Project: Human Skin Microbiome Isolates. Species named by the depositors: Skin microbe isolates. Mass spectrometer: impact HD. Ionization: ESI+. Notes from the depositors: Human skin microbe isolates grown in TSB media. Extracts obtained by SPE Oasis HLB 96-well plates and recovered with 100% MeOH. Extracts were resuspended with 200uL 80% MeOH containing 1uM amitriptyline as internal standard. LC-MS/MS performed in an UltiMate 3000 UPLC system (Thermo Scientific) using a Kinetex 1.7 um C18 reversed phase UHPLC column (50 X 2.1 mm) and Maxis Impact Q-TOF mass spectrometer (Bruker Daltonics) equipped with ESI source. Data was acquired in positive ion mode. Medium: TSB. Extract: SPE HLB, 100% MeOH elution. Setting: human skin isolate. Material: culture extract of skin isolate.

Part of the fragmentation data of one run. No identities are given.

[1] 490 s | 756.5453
194.9833   6
198.9548   14
311.2876   8
359.0287   7
370.3253   12
398.3550   11
399.3568   6
676.5855   100
677.5881   43
678.5900   12
712.3802   10
753.4600   19
753.5598   5
754.4730   6

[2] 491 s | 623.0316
290.9169   7
331.9457   11
351.9530   6
373.9567   7
393.9612   17
413.9706   11
415.9691   12
455.9838   16
475.9908   19
477.9861   31
540.0039   96
541.0060   11
558.0165   25
623.0318   100

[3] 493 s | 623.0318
289.9318   5
331.9435   5
351.9486   7
393.9640   21
413.9705   16
415.9662   14
455.9858   23
457.9819   5
475.9909   16
477.9857   35
540.0036   82
541.0098   8
558.0167   27
623.0325   100

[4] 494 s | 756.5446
194.9853   10
198.9573   9
283.2606   4
299.0506   5
360.1780   4
370.3247   7
371.3252   3
398.3542   8
676.5865   100
677.5893   56
678.5993   12
753.4693   15
753.5612   4
754.4792   7

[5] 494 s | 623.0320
289.9323   6
331.9439   14
351.9518   7
373.9605   6
393.9655   19
413.9724   9
415.9676   16
455.9818   17
475.9886   25
477.9834   39
540.0044   93
541.0100   11
558.0157   36
623.0313   100

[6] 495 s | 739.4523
198.9554   78
216.9031   6
216.9669   7
242.1230   6
287.1863   7
423.1834   6
475.2421   11
476.2456   7
497.2154   6
564.4684   6
683.3912   8
685.4293   11
686.4392   6
739.4498   100

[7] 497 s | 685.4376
198.9556   1
685.4372   100

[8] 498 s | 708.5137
439.1940   15
440.1980   6
495.2641   85
496.2655   28
497.2787   6
551.3270   100
552.3322   30
553.3383   8
607.3914   84
608.3923   35
609.3890   7
663.4523   51
664.4567   21
665.4637   6

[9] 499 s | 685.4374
685.4367   100

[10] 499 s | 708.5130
439.1979   21
440.1993   5
495.2628   87
496.2668   32
551.3279   100
552.3300   39
553.3336   5
607.3909   88
608.3930   36
609.4024   7
663.4537   65
664.4589   32
665.4559   8
687.4810   6

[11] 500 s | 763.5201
59.0258   4
98.0424   3
101.0420   100
102.0442   14
198.9571   5
495.2596   6
551.3265   11
607.3773   3

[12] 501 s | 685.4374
685.4368   100

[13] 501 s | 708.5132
194.9839   8
439.2000   17
495.2632   71
496.2659   31
497.2679   6
551.3267   100
552.3281   49
553.3340   8
607.3914   89
608.3940   39
609.3931   5
663.4539   52
664.4609   33
665.4588   8

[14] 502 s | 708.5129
439.1975   24
440.2009   5
495.2624   100
496.2657   35
551.3270   98
552.3282   36
553.3326   11
607.3914   78
608.3958   40
609.4004   5
663.4553   50
664.4566   26
665.4537   9
687.4654   4

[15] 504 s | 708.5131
439.1988   16
440.2026   6
495.2611   100
496.2614   30
497.2640   7
551.3265   91
552.3283   37
553.3317   6
607.3899   87
608.3935   34
609.4013   11
663.4563   65
664.4586   34
665.4613   8

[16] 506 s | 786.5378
105.0414   30
106.0446   4
122.0709   33
124.0612   100
125.0620   9
439.1996   4
495.2621   23
496.2659   11
551.3263   37
552.3353   16
607.3904   40
608.3958   17
663.4565   35
664.4606   16

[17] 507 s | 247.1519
83.0285   7
107.0325   11
120.0547   2
124.0608   100
125.0605   3
148.0635   33
165.0934   9

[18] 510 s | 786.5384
105.0420   41
122.0699   48
124.0608   100
125.0615   16
439.1985   7
495.2618   36
496.2680   8
551.3278   47
552.3298   16
607.3926   40
608.3926   18
663.4553   24
664.4586   16
665.4583   7

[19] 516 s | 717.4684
95.0581   3
158.9428   3
194.9840   100
195.9878   4
475.2372   2
523.4686   19
524.4723   6
545.4517   4
717.4697   11

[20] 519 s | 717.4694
90.9478   3
95.0556   3
176.9727   4
194.9847   100
195.9904   5
196.9881   3
226.9299   3
475.2378   3
493.2531   3
523.4717   13
524.4767   7
525.4734   4
546.4557   4
717.4658   12

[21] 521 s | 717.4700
95.0564   2
97.0717   2
137.1077   3
194.9846   100
195.9871   4
226.9356   3
523.4711   15
524.4757   8
545.4573   4
717.4706   14

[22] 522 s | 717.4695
194.9844   100
195.9881   8
196.9867   3
475.2346   3
523.4703   20
524.4727   10
525.4728   3
545.4526   4
546.4570   2
717.4707   12

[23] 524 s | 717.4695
176.9726   2
194.9849   100
195.9885   4
226.9347   3
299.2406   2
475.2388   3
523.4712   19
524.4683   6
525.4794   2
545.4518   4
717.4690   13

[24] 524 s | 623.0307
289.9315   8
331.9441   11
351.9507   8
393.9653   15
413.9728   22
415.9642   12
455.9845   12
457.9847   8
475.9915   27
477.9851   36
540.0055   100
541.0078   11
558.0147   36
623.0335   98

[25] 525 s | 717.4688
176.9717   2
194.9839   100
195.9867   4
475.2395   2
523.4685   14
524.4699   6
545.4487   3
563.4561   2
717.4722   13

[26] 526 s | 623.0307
226.9342   8
289.9311   6
331.9442   12
351.9479   10
353.9516   8
393.9659   22
413.9702   18
415.9619   11
455.9827   17
475.9884   17
477.9862   32
540.0046   100
558.0178   32
623.0303   90

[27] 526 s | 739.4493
158.9410   5
198.9565   85
216.9711   6
226.9337   5
270.9624   3
437.1864   5
475.2390   9
497.2274   12
683.3879   4
739.4498   100

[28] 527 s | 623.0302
311.9341   8
331.9433   9
351.9485   8
393.9620   18
413.9708   15
415.9662   12
455.9824   13
457.9765   8
475.9894   12
477.9863   30
540.0035   100
541.0084   11
558.0152   30
623.0332   79

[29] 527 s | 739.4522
158.9416   8
194.9836   6
198.9560   84
216.9061   4
216.9693   15
226.9355   12
267.1049   4
287.1857   15
423.1746   4
475.2313   8
497.2219   14
739.4503   100

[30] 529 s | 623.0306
226.9342   7
283.2487   9
331.9430   17
393.9626   25
413.9703   14
415.9676   13
455.9820   17
457.9834   7
475.9931   14
477.9846   42
540.0046   100
558.0141   30
620.7136   6
623.0317   95

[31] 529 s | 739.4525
198.9564   69
200.9622   3
216.9699   10
226.9338   9
287.1848   4
288.1863   3
437.1858   6
475.2346   8
476.2357   3
497.2273   8
739.4515   100

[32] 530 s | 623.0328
158.9438   10
331.9415   13
351.9502   9
353.9468   11
393.9647   21
413.9696   14
415.9657   10
455.9821   24
475.9872   22
477.9852   41
478.9840   8
540.0047   93
558.0152   34
623.0295   100

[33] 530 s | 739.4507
158.9433   8
175.0128   4
176.9724   4
194.9827   4
198.9565   86
216.9684   7
226.9354   13
287.1867   5
299.2560   5
423.1834   8
475.2414   8
497.2242   11
498.2224   4
739.4539   100

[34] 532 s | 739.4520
158.9452   5
175.0130   4
198.9568   57
216.9700   7
226.9354   7
287.1815   9
423.1826   6
424.1853   4
475.2397   10
476.2445   4
497.2259   8
683.3892   4
737.4243   4
739.4521   100

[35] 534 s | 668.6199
90.9468   6
158.9444   22
209.0598   6
226.9356   14
283.2510   87
284.2532   23
309.2717   5
311.2839   100
312.2862   23
437.1893   5
665.4187   5
666.6135   4
668.6195   25

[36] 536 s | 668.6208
158.9374   4
200.9348   4
226.9362   13
283.2520   100
284.2549   24
285.2542   4
304.9571   3
309.2683   4
311.2836   81
312.2855   15
665.4171   4
668.6224   30

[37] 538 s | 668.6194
90.9459   7
156.9731   4
158.9423   15
226.9361   19
283.2505   100
284.2544   32
309.2685   8
311.2845   99
312.2877   25
349.1525   4
665.4163   9
666.6030   5
668.6197   29

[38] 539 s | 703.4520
158.9436   7
194.9834   100
196.9768   8
198.9774   6
226.9367   25
432.9549   5
509.4543   24
510.4492   11
511.4709   5
531.4323   6
701.4647   5

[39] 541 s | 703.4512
90.9463   4
158.9414   16
194.9846   100
207.9404   8
218.9000   4
226.9357   30
237.0977   4
509.4545   30
510.4590   8
703.4514   21

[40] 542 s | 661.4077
154.9852   4
158.9400   9
194.9837   100
195.9901   5
216.9066   5
226.9366   13
467.4030   23
468.4142   7
489.3945   8
495.2659   14
551.3246   6
591.4894   4
661.3978   12

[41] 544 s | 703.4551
158.9439   5
194.9837   100
226.9334   14
509.4568   11
510.4517   9
511.4632   4
703.4548   19

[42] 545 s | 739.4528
176.9707   4
198.9554   71
199.9602   4
216.9668   10
226.9353   4
287.1805   5
423.1913   3
475.2354   6
476.2440   3
497.2252   7
498.2267   2
665.4189   2
721.4420   3
739.4523   100

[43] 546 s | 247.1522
83.0299   4
107.0322   8
124.0610   100
125.0644   7
148.0636   30
149.0697   2
165.0923   10
189.0967   2

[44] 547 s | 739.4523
158.9440   5
176.9717   3
194.9857   3
198.9565   76
199.9597   4
216.9678   6
226.9362   3
287.1827   6
423.1867   3
475.2421   8
476.2396   3
497.2188   9
683.3848   2
739.4536   100

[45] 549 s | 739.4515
158.9445   2
194.9827   3
198.9557   75
199.9616   4
216.9682   7
226.9356   4
287.1857   5
299.2445   2
423.1841   4
475.2408   7
497.2256   7
498.2217   2
601.5126   2
739.4537   100

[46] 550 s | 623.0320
269.9240   5
289.9312   7
331.9429   9
351.9514   9
393.9640   18
413.9705   14
415.9669   15
455.9810   19
475.9879   19
477.9845   34
540.0033   98
541.0042   10
558.0140   30
623.0315   100

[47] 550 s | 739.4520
163.9833   2
176.9730   3
194.9825   2
198.9561   84
199.9584   2
216.9704   10
226.9373   2
287.1820   5
423.1800   5
424.1878   2
475.2418   6
497.2232   9
601.5208   4
739.4534   100

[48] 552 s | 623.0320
289.9337   5
331.9450   7
351.9503   5
393.9620   20
413.9709   12
415.9675   11
455.9836   18
457.9834   5
475.9901   21
477.9846   32
540.0041   99
541.0062   7
558.0143   32
623.0317   100

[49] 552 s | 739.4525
120.9413   3
176.9724   3
198.9560   71
199.9592   3
216.9681   14
287.1832   6
299.2442   2
423.1829   5
475.2366   6
497.2195   11
597.4797   2
601.5198   4
603.5339   2
739.4523   100

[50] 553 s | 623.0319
289.9315   8
290.9182   6
331.9447   10
351.9525   9
393.9639   24
413.9720   12
415.9663   13
455.9831   20
475.9895   21
477.9868   40
540.0038   100
541.0063   9
558.0162   31
623.0327   92

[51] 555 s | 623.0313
226.9362   7
331.9449   9
351.9531   6
393.9642   19
413.9718   16
415.9662   12
455.9833   14
457.9827   7
475.9893   20
477.9846   40
540.0038   98
541.0083   10
558.0156   31
623.0308   100

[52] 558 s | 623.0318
331.9449   9
351.9499   7
393.9648   20
395.9596   5
413.9704   13
415.9675   12
455.9827   21
475.9880   18
477.9859   36
478.9867   5
540.0032   100
541.0081   10
558.0132   31
623.0311   84

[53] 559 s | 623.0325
331.9441   13
351.9491   8
353.9456   6
393.9634   22
413.9712   14
415.9660   14
455.9825   23
457.9772   7
475.9901   23
477.9859   39
540.0045   100
541.0069   9
558.0144   28
623.0312   88

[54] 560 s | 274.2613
88.0450   13
100.0476   5
102.0647   6
106.0604   7
123.0558   5
254.2311   6
256.2490   23
257.2523   6
272.2493   6
274.2614   100

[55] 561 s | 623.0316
289.9315   8
331.9456   16
351.9521   9
393.9650   23
413.9712   17
415.9656   15
455.9832   22
457.9800   6
475.9892   26
477.9851   43
540.0037   100
541.0068   11
558.0153   33
623.0314   85

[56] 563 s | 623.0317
125.9662   6
331.9438   12
351.9504   9
393.9637   27
413.9718   14
415.9666   12
455.9824   18
457.9800   7
475.9895   22
477.9850   40
540.0038   100
541.0065   11
558.0150   34
623.0317   96

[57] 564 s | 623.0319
289.9316   7
331.9450   10
351.9504   9
393.9630   24
413.9713   11
415.9666   14
455.9832   20
457.9783   7
475.9896   22
477.9843   36
540.0037   100
541.0076   10
558.0139   30
623.0313   96

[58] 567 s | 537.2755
70.0321   20
84.0490   18
120.0551   24
129.0767   30
136.0513   12
169.1129   24
181.0792   11
197.1109   19
226.1383   19
245.1139   15
263.1255   100
264.1261   17
326.1623   15
389.1846   13

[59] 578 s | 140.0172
82.9482   14
84.9813   7
89.9838   5
92.9898   11
96.9938   7
97.9412   7
102.9945   15
105.9992   16
112.0010   100
112.9644   24
121.0074   37
130.9761   40

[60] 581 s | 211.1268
70.0315   42
86.0654   24
92.9920   14
98.0308   75
110.0335   14
111.9989   15
114.0639   26
122.9963   24
135.0004   21
138.1036   79
146.9513   14
154.0508   77
183.1292   55
211.1273   100
